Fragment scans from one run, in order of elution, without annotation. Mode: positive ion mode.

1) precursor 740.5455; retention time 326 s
88.1123  0.11; 653.4441  0.02; 698.4988  0.07; 708.4373  0.02; 711.4946  0.94; 740.5454  1.00

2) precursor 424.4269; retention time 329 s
59.0628  0.57; 59.0750  0.07; 133.0855  0.08; 371.3194  0.06; 388.3567  1.00; 407.3322  0.05;
424.4232  0.12

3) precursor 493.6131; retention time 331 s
102.1267  0.15; 165.0898  0.10; 307.1079  0.07; 363.1678  0.13; 419.2340  0.07; 420.2357  0.07;
429.3745  0.66; 430.3758  0.65; 448.3499  0.17; 469.3626  1.00

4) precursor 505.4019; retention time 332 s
59.0628  0.86; 59.0904  0.02; 115.1080  0.02; 505.3993  1.00

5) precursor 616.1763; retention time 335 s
149.0229  0.14; 167.0350  0.04; 261.1540  0.02; 279.1606  0.02; 391.2836  0.24; 436.3393  0.24;
436.3648  0.02; 436.3908  0.03; 557.1605  0.13; 616.1762  1.00

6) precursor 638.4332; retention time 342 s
88.1130  0.18; 223.0509  0.03; 271.2025  0.03; 279.1134  0.04; 335.1797  0.04; 453.1187  0.06;
509.1836  0.22; 565.2466  0.19; 621.3087  1.00; 638.4320  0.72

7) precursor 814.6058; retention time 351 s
184.0728  0.20; 219.1743  0.33; 756.5529  1.00; 778.5338  0.04; 780.5516  0.63; 784.5262  0.04;
801.5479  0.55; 814.6072  0.25

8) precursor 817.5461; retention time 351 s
184.0728  0.20; 219.1742  0.17; 744.4502  0.04; 756.5516  1.00; 759.5632  0.05; 780.5532  0.25;
801.5435  0.21; 814.5341  0.07; 814.6086  0.18; 817.5474  0.23

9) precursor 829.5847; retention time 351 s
184.0715  0.16; 219.1742  0.34; 756.5507  1.00; 759.5722  0.19; 770.4800  0.07; 780.5513  0.21;
801.5493  0.17; 814.5295  0.09; 814.5992  0.23; 817.5422  0.30

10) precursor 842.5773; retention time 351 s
59.0624  0.08; 184.0727  0.11; 219.1742  0.08; 756.5493  0.42; 801.5592  0.12; 814.5411  0.08;
817.5435  0.17; 829.5726  1.00; 830.5764  0.36; 842.5775  0.92

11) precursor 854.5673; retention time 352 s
184.0732  0.16; 756.5515  0.13; 759.5573  0.04; 780.5527  0.03; 795.4852  0.05; 817.5518  0.08;
829.5701  0.26; 830.5677  0.04; 842.5800  0.33; 854.5646  1.00

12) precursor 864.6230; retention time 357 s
184.0728  0.19; 806.5681  1.00; 864.6201  0.12

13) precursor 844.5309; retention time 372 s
184.0736  0.06; 623.5060  0.03; 627.5316  0.04; 629.5070  0.10; 753.5051  0.04; 770.5659  0.44;
785.4516  0.17; 812.5282  0.04; 812.5889  0.96; 844.5251  1.00

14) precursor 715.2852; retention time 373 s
252.2692  0.04; 264.2686  0.60; 282.2780  0.05; 502.4988  0.16; 520.5078  0.44; 538.5195  0.07;
682.5609  1.00; 683.4827  0.08; 700.5015  0.03; 700.5730  0.34

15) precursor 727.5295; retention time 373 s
264.2694  0.53; 502.4956  0.27; 520.5133  0.93; 538.5035  0.17; 544.5054  0.15; 668.4888  0.31;
682.5671  1.00; 698.5036  0.17; 700.5743  0.78; 727.5217  0.25

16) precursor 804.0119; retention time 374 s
184.0724  0.22; 556.5040  0.22; 599.5024  0.08; 621.4845  0.90; 680.4974  0.33; 739.5713  1.00;
745.4774  0.97; 782.5686  0.29; 783.5729  0.33; 784.5745  0.16

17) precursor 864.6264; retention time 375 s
184.0732  0.35; 806.5671  0.25; 832.5845  1.00; 864.6184  0.04

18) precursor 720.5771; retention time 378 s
125.0009  0.03; 184.0721  1.00; 185.0765  0.25; 186.0765  0.18; 187.0806  0.03

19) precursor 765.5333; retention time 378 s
184.0730  0.12; 185.0757  0.02; 579.5344  0.40; 580.5382  1.00; 623.4993  0.02; 624.5058  0.41;
720.5557  0.19; 720.5969  0.21; 748.5499  0.04; 765.5396  0.93

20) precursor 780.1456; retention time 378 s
184.0725  0.32; 579.5317  0.39; 580.5370  1.00; 597.4846  0.31; 624.5052  0.53; 721.4787  0.44;
758.5659  0.26; 759.5721  0.47; 760.5756  0.26; 765.5347  0.74

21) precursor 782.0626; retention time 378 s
124.9998  0.07; 184.0731  1.00; 184.8503  0.04; 184.8645  0.03; 184.9600  0.07; 185.0654  0.06;
185.1664  0.04; 496.3390  0.06; 780.0635  0.18; 780.5497  0.08

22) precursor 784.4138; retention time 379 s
124.9994  0.03; 184.0731  1.00; 185.0760  0.31; 186.0773  0.11; 782.0584  0.07; 782.5682  0.05

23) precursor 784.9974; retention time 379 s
124.9991  0.03; 184.0732  1.00; 185.0758  0.25; 186.0771  0.10; 782.0634  0.02

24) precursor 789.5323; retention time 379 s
184.0728  0.42; 185.0762  0.13; 186.0777  0.05; 478.3301  0.05; 502.3270  0.03; 526.3264  0.03;
784.5729  1.00; 785.5775  0.40

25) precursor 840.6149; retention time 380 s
184.0724  0.21; 758.5695  0.06; 759.5704  0.05; 782.5659  1.00; 783.5736  0.05; 784.5740  0.04;
792.5878  0.43; 808.5816  0.06; 809.5878  0.07; 840.6199  0.16

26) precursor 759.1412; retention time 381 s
86.0977  0.03; 125.0002  0.07; 184.0734  1.00; 184.8513  0.02; 184.9607  0.05; 185.0757  0.18;
496.3392  0.03; 756.1362  0.03; 757.1447  0.07

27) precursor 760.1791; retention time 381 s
125.0001  0.04; 184.0735  1.00; 185.0764  0.30; 186.0780  0.08; 758.1372  0.04

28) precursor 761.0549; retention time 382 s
125.0000  0.03; 184.0738  1.00; 185.0767  0.28; 186.0777  0.13

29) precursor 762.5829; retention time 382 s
125.0009  0.01; 184.0728  0.27; 185.0758  0.12; 186.0772  0.10; 187.0802  0.01; 582.5441  0.01;
759.1419  0.01; 760.5875  0.01; 762.5829  1.00

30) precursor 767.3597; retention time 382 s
184.0728  0.24; 185.0757  0.03; 186.0772  0.02; 758.5699  1.00; 759.5698  0.37; 761.5787  0.12;
762.5823  0.44

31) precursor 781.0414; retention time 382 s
184.0727  0.04; 579.5334  1.00; 597.4844  0.04; 598.4871  0.04; 721.4747  0.04; 722.4812  0.05;
751.5530  0.03; 758.5696  0.04; 759.5699  0.03; 768.5815  0.04

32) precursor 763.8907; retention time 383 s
184.0723  0.14; 185.0771  0.06; 186.0781  0.07; 187.0809  0.03; 579.5345  1.00; 623.5040  0.15

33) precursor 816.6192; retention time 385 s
184.0730  0.37; 758.5698  1.00; 808.5854  0.46; 816.6207  0.21

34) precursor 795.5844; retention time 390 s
184.0730  0.13; 579.5350  1.00; 623.5008  0.04; 747.4940  0.06; 778.5611  0.15; 784.5840  0.41;
785.5908  0.12; 790.5715  0.27; 791.0541  0.03; 795.5824  0.17

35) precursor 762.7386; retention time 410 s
124.9995  0.03; 184.0732  1.00; 185.0760  0.36; 186.0773  0.15; 758.5685  0.05; 760.1467  0.06

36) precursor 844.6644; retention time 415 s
124.9999  0.03; 184.0729  0.80; 185.0754  0.15; 525.3717  0.02; 786.5992  1.00; 811.6023  0.82;
844.6532  0.20

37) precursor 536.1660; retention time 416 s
149.0438  0.06; 167.0542  0.10; 281.0501  0.10; 299.0613  0.93; 344.9755  0.14; 359.0269  0.10;
415.0366  0.22; 503.1063  0.32; 519.1390  0.25; 536.1648  1.00

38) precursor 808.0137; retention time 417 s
146.9809  0.03; 184.0728  0.83; 185.0764  0.15; 186.0770  0.05; 603.5328  0.06; 625.5151  0.24;
749.5079  0.31; 786.6002  0.44; 787.6045  0.60; 788.6066  1.00

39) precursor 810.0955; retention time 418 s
86.0974  0.02; 124.9995  0.06; 184.0730  1.00; 184.8503  0.03; 184.9603  0.06; 185.0659  0.03;
185.1664  0.03; 524.3696  0.05; 808.0043  0.18; 808.5811  0.06

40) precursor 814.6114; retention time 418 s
124.9988  0.01; 184.0728  0.21; 185.0757  0.04; 186.0772  0.03; 187.0799  0.01; 524.3696  0.01;
810.5978  0.16; 812.0074  0.01; 814.6150  1.00

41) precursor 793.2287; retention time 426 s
184.0720  0.05; 341.3049  0.11; 603.5293  0.02; 604.5405  0.03; 627.5343  1.00; 652.5342  0.02;
734.5357  0.02; 768.5524  0.75; 782.5693  0.02; 786.6008  0.02

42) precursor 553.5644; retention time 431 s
252.2683  0.03; 253.2718  0.04; 264.2693  0.42; 265.2728  0.43; 282.2798  0.05; 283.2830  0.05;
505.5173  0.03; 517.5183  0.10; 535.5286  1.00

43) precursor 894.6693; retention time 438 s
184.0726  0.13; 675.5329  0.16; 799.5261  0.19; 800.6178  0.18; 836.6128  1.00; 858.5983  0.93;
894.6677  0.20

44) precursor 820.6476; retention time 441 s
184.0729  0.49; 760.5081  0.02; 762.5997  0.92; 800.6152  1.00

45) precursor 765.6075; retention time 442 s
184.0726  0.14; 185.0762  0.05; 186.0770  0.04; 337.2750  0.01; 579.5321  0.03; 601.5140  0.03;
699.4904  0.02; 728.5605  0.05; 742.5352  0.22; 765.6109  1.00

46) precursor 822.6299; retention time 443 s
184.0729  0.28; 639.5305  0.02; 655.5638  0.03; 763.5266  0.02; 764.6072  0.04; 784.5789  0.02;
796.6210  0.59; 810.6008  0.04; 811.5999  0.03; 822.6365  1.00

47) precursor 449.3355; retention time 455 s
59.0618  0.97; 149.0236  0.42; 167.0338  0.11; 209.0825  0.11; 279.1580  0.04; 301.1420  0.15;
391.2849  0.58; 413.2672  1.00; 436.3400  0.47; 449.3387  0.41

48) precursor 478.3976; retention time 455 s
88.0831  0.04; 88.1114  1.00; 167.0329  0.06; 191.0724  0.02; 391.2880  0.16; 413.2665  0.52;
436.3349  0.13; 449.3341  0.25; 478.3945  0.37

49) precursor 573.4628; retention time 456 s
59.0614  0.82; 59.0838  0.03; 391.2914  0.18; 413.2636  0.69; 436.3464  0.26; 449.3381  0.33;
478.3483  0.18; 478.3949  1.00; 573.4645  0.95

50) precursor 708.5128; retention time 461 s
439.2027  0.05; 495.2654  0.23; 551.3281  0.28; 607.3917  0.36; 663.4545  0.79; 688.5878  0.03;
708.5118  1.00

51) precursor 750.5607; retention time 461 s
88.1131  0.10; 495.2638  0.01; 551.3275  0.01; 580.5441  0.01; 607.3917  0.01; 663.4531  0.02;
708.5109  0.01; 721.5067  0.18; 748.1544  0.01; 750.5596  1.00

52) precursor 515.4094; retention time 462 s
163.1102  0.04; 165.0921  0.30; 175.1183  0.05; 191.1069  0.06; 195.0174  0.08; 279.0918  0.17;
329.2223  0.10; 429.2399  0.19; 429.3750  1.00; 429.4043  0.04

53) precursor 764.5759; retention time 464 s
102.1276  0.07; 184.0730  0.25; 185.0769  0.02; 579.5350  0.04; 641.5132  0.10; 663.4466  0.03;
685.4403  0.18; 760.5851  1.00; 764.5853  0.68

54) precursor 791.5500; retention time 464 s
129.1032  0.13; 184.0721  0.35; 185.0778  0.11; 579.5488  0.06; 663.4685  0.06; 685.4337  0.09;
760.5905  0.73; 764.5933  1.00; 776.6169  0.88; 776.6829  0.07

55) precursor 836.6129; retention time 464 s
184.0730  0.24; 653.5493  0.09; 653.6027  0.15; 765.5360  0.08; 777.5455  0.16; 777.5955  0.35;
791.6223  0.06; 824.5560  0.06; 824.6133  0.48; 824.6498  1.00

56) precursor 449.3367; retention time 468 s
59.0618  0.15; 121.0267  0.02; 149.0228  1.00; 167.0337  0.10; 191.0688  0.04; 209.0836  0.03;
279.1573  0.07; 391.2849  0.16; 449.3393  0.06

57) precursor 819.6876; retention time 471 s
184.0726  0.04; 626.5814  0.17; 636.6231  0.03; 750.5145  0.02; 750.5753  0.25; 760.6167  0.07;
761.5830  0.04; 787.6682  0.06; 809.6494  1.00; 819.6920  0.56

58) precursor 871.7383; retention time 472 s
184.0724  0.23; 790.6319  0.10; 812.5614  0.03; 813.6118  0.05; 813.6838  1.00; 832.6620  0.04;
848.5483  0.03; 848.6511  0.52; 871.7365  0.15

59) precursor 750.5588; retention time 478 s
88.1124  0.12; 184.0736  0.10; 313.2733  0.13; 551.5048  0.20; 586.5447  0.05; 607.5654  0.62;
748.4892  0.07; 748.5477  0.05; 748.6046  0.55; 750.5586  1.00

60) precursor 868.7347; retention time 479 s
652.6002  0.15; 776.5906  0.25; 790.6240  0.02; 792.6763  0.03; 810.6013  0.05; 835.6652  1.00

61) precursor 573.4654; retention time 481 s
59.0611  0.50; 279.1622  0.24; 391.2856  0.17; 391.3036  0.08; 401.2238  0.03; 413.2662  1.00;
436.3303  0.13; 436.3505  0.08; 478.3892  0.94; 573.4661  0.27

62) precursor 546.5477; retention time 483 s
151.0946  0.20; 347.3285  0.03; 449.3343  0.17; 475.3055  0.09; 492.3991  0.03; 537.1515  0.06;
537.3927  1.00; 537.4267  0.04; 546.5459  0.37

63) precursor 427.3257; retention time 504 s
139.1099  0.19; 184.0723  0.15; 185.1097  0.15; 198.9726  0.16; 203.1304  1.00; 216.9774  0.14;
298.9938  0.19; 341.0432  0.27; 344.9830  0.21; 410.2805  0.39

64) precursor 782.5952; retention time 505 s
147.0432  0.08; 165.0540  0.12; 184.0725  1.00; 221.1171  0.13; 259.1689  0.17; 529.4620  0.67;
599.4979  0.12; 641.5842  0.06; 723.5007  0.12; 739.5656  0.11

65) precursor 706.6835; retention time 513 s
59.0624  0.18; 495.2671  0.11; 551.3269  0.11; 607.3882  0.10; 630.6187  0.12; 654.6400  0.07;
663.4537  0.33; 680.5867  0.05; 680.6616  0.22; 706.6805  1.00

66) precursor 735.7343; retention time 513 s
88.1122  0.14; 264.2708  0.06; 551.3378  0.05; 630.6182  0.15; 648.6298  0.05; 663.4591  0.13;
680.6674  0.06; 706.6298  0.07; 706.6837  1.00; 735.7324  0.45

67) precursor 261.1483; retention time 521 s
98.9750  0.92; 99.9779  0.52; 116.9862  0.49; 117.9845  0.48; 134.9957  0.55; 158.0130  0.48;
159.0163  0.54; 195.0188  0.81; 195.0555  0.53; 196.0194  1.00

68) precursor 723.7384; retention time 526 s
88.1129  0.07; 369.3510  0.21; 370.3531  0.19; 618.6298  0.04; 650.6326  0.04; 663.4531  0.05;
668.6517  0.07; 690.6361  1.00; 706.5123  0.04; 723.7333  0.17

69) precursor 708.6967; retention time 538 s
59.0623  0.13; 409.3304  0.04; 411.3449  0.03; 435.3464  0.02; 575.5058  0.03; 632.6329  0.03;
647.4590  0.17; 647.5583  0.35; 663.4547  0.04; 708.6973  1.00

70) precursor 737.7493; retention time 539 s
88.1125  0.21; 264.2690  0.06; 579.5350  0.04; 632.6338  0.22; 650.6451  0.09; 702.5810  0.03;
708.6140  0.09; 708.6974  0.36; 720.5874  0.04; 737.7485  1.00

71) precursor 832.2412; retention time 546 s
184.0719  0.12; 299.0601  0.09; 355.0694  0.22; 599.4984  0.15; 600.5061  0.04; 649.5142  0.11;
773.5077  0.10; 830.5687  0.15; 830.6976  0.76; 832.2392  1.00

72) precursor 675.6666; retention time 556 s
360.3519  0.52; 640.6271  1.00; 641.6905  0.06; 641.9120  0.04; 642.0710  0.04; 642.2797  0.11;
642.4774  0.06; 642.6672  0.04; 658.6403  0.06; 675.6650  0.13

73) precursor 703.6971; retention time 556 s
360.3525  0.28; 640.6295  0.89; 703.6978  1.00

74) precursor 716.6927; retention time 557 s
59.0618  0.39; 343.2300  0.01; 640.6290  0.02; 703.6980  0.18; 703.7371  0.01; 711.5695  0.20;
711.6340  0.03; 716.6923  1.00

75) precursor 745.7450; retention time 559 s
88.0768  0.03; 88.1126  0.19; 641.6333  0.02; 696.5909  0.03; 704.5408  0.02; 704.7004  1.00;
745.7397  0.31

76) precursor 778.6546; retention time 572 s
184.0732  0.18; 239.0566  0.03; 255.0553  0.03; 271.0486  0.04; 289.0598  0.02; 491.3410  0.09;
743.6221  0.29; 758.5709  1.00; 761.6342  0.05; 778.6630  0.25

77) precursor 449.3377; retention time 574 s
59.0625  0.56; 157.1002  0.04; 159.1180  0.03; 161.1343  0.03; 365.3186  0.03; 383.2209  0.03;
383.2913  0.02; 383.3299  1.00; 449.3330  0.16

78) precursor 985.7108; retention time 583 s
291.2305  0.04; 655.4913  0.07; 677.4761  0.02; 963.7261  0.61; 980.7547  0.12; 981.2764  0.03;
985.7115  1.00

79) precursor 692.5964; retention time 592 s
149.0226  0.50; 205.2000  0.26; 279.1580  0.37; 307.1110  0.26; 391.2841  0.63; 419.2358  0.47;
455.3526  0.24; 475.2931  0.36; 492.4048  0.76; 692.5989  1.00

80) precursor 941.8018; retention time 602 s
88.1127  0.03; 645.4824  0.03; 925.7249  1.00

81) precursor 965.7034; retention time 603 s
88.1120  0.03; 578.5228  0.02; 925.7261  0.38; 941.6955  1.00; 941.8295  0.47; 965.6994  0.42

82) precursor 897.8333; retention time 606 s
263.2377  0.04; 597.4883  0.06; 598.4919  0.13; 599.5026  0.70; 600.5059  1.00; 601.5207  0.09;
602.5207  0.15; 862.7366  0.06; 880.7460  0.79; 894.8959  0.04

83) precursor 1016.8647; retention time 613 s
88.1126  0.04; 649.5189  0.24; 651.5334  0.11; 697.5289  0.03; 979.7752  0.05; 996.7994  1.00;
1016.8650  0.26

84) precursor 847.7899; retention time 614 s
547.4724  0.18; 548.4758  0.31; 549.4877  0.41; 550.4920  0.71; 573.4886  0.35; 574.4921  0.81;
575.5041  0.44; 576.5071  1.00; 602.5228  0.25; 830.7340  0.19

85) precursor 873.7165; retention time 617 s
573.4883  0.11; 574.4920  0.21; 575.5034  0.71; 576.5060  1.00; 578.5220  0.10; 599.5042  0.40;
600.5071  0.77; 601.5195  0.08; 602.5220  0.19; 856.7466  0.57

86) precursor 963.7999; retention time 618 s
59.0627  0.02; 927.7415  1.00; 927.8156  0.21; 963.8121  0.34

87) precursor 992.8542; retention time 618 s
88.1131  0.16; 878.7275  0.02; 903.7438  0.02; 905.7372  0.02; 927.7428  0.32; 927.8134  0.07;
963.7044  0.05; 963.8096  0.47; 989.6605  0.01; 992.8607  1.00

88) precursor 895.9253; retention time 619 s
313.2753  0.16; 551.5001  1.00; 575.4987  0.72; 591.8750  0.19; 592.8300  0.14; 599.5011  0.60;
623.4992  0.61; 625.5106  0.22; 848.6734  0.27; 879.7410  0.18

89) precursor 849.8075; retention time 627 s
549.4880  0.11; 550.4922  0.20; 551.5045  0.19; 552.5080  0.36; 575.5052  0.46; 576.5082  1.00;
577.5192  0.10; 578.5229  0.22; 604.5391  0.04; 832.7466  0.03

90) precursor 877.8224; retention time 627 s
576.5074  0.51; 577.5126  0.96; 578.5179  1.00; 579.5274  0.63; 580.5293  0.45; 602.5227  0.35;
603.5274  0.78; 604.5311  0.68; 853.7269  0.27; 860.7712  0.22

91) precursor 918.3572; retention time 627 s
601.5174  0.07; 603.5327  0.06; 611.9305  0.03; 612.8874  0.27; 613.8918  1.00; 614.8998  0.28;
615.5141  0.04; 615.8959  0.03; 915.4082  0.03; 918.3511  0.95

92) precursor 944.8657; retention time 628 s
88.1137  0.20; 929.7585  0.08; 929.8379  0.01; 932.7728  0.03; 932.8597  0.01; 941.8372  0.01;
944.8655  1.00

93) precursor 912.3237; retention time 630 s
591.5344  0.04; 603.5347  0.03; 607.8568  0.16; 608.8610  0.21; 609.8677  0.18; 610.8744  0.13;
611.8812  0.09; 612.8875  0.05; 905.7600  0.89; 912.3185  1.00

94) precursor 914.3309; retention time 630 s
607.8559  0.01; 608.8613  0.03; 609.8682  0.24; 610.8752  0.27; 611.8806  0.20; 612.8865  0.11;
613.8917  0.04; 912.3174  0.05; 912.8027  0.02; 914.3300  1.00

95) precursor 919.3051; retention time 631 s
611.8796  0.06; 612.8862  0.09; 613.8928  0.57; 614.8962  1.00; 615.9008  0.06; 916.3400  0.06

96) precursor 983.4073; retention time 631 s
88.1130  0.05; 601.5230  0.02; 613.8901  0.06; 614.8961  0.14; 919.3563  0.10; 958.3781  0.03;
958.7842  1.00; 958.8747  0.49; 959.3847  0.44; 983.4011  0.32

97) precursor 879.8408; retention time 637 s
265.2530  0.04; 577.5183  1.00; 578.5234  0.46; 579.5270  0.88; 580.5294  0.65; 603.5342  0.62;
604.5391  0.24; 605.5424  0.50; 606.5450  0.42; 862.7837  0.07

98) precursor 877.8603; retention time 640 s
575.5052  0.07; 576.5084  0.13; 577.5190  0.79; 578.5222  1.00; 579.5347  0.06; 580.5379  0.10;
603.5355  0.52; 604.5385  0.90; 860.7814  0.08; 874.9935  0.04

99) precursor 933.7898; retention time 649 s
575.5052  0.02; 577.5186  0.02; 589.5209  0.02; 591.5360  0.09; 593.5543  0.03; 603.5348  0.04;
605.5470  0.02; 617.5522  0.05; 890.8194  0.26; 933.7922  1.00

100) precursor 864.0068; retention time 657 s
563.5391  0.46; 564.5432  1.00; 565.5506  0.05; 566.5574  0.07; 578.5195  0.06; 589.5544  0.12;
590.5591  0.29; 592.5734  0.11; 604.5381  0.09; 846.8018  0.18

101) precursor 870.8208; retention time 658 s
563.5406  0.05; 564.5438  0.10; 579.5354  0.04; 580.5390  0.13; 581.5419  0.33; 582.5442  0.48;
583.5473  0.30; 590.5629  0.03; 863.8305  0.08; 870.8322  1.00

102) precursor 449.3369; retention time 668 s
59.0625  1.00; 102.1298  0.02; 127.0863  0.07; 414.2899  0.03; 449.3356  0.59

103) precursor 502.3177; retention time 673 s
88.1128  0.79; 149.0226  0.21; 279.1764  0.09; 391.2732  0.15; 391.2990  0.19; 413.2625  0.75;
429.2935  0.11; 429.3680  0.23; 436.3386  0.35; 502.3153  1.00

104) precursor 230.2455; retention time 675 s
58.0680  0.17; 58.0739  0.08; 59.0611  0.02; 149.0215  0.23; 191.0694  0.05; 205.9914  0.10;
230.2473  1.00

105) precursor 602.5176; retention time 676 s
88.1123  0.74; 230.1784  0.05; 230.2464  0.34; 279.1129  0.07; 340.2605  0.06; 602.5215  1.00

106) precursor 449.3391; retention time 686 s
59.0627  1.00; 59.0907  0.02; 277.0911  0.03; 449.3376  0.82

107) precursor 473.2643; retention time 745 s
59.0621  0.16; 128.9561  0.01; 301.1397  0.03; 396.9309  0.04; 413.2655  0.57; 414.2757  0.04;
473.2653  1.00

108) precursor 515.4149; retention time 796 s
88.1115  0.06; 143.0146  0.26; 178.9583  0.04; 260.9606  0.07; 329.2143  0.27; 342.9675  0.10;
437.2109  0.05; 455.2213  0.11; 455.2672  0.05; 515.4139  1.00

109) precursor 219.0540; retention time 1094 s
98.9754  1.00; 116.9851  0.38; 134.9948  0.51; 153.0060  0.17; 158.0122  0.16; 177.0041  0.21;
177.0431  0.35; 194.9783  0.12; 195.0175  0.67; 195.0538  0.42

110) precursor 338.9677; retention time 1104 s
98.9753  0.07; 177.0050  0.17; 195.0175  0.47; 198.9884  0.09; 237.0285  0.28; 237.0627  0.12;
274.9766  0.25; 292.9854  1.00; 335.0319  0.08; 338.9676  0.48

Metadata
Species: Mus musculus
Study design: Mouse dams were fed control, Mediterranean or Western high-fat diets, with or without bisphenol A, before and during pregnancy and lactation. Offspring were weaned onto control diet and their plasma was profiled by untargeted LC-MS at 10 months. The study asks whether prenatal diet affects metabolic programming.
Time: 10 months
Treatment: maternal Mediterranean diet plus BPA
Material: plasma
Dataset: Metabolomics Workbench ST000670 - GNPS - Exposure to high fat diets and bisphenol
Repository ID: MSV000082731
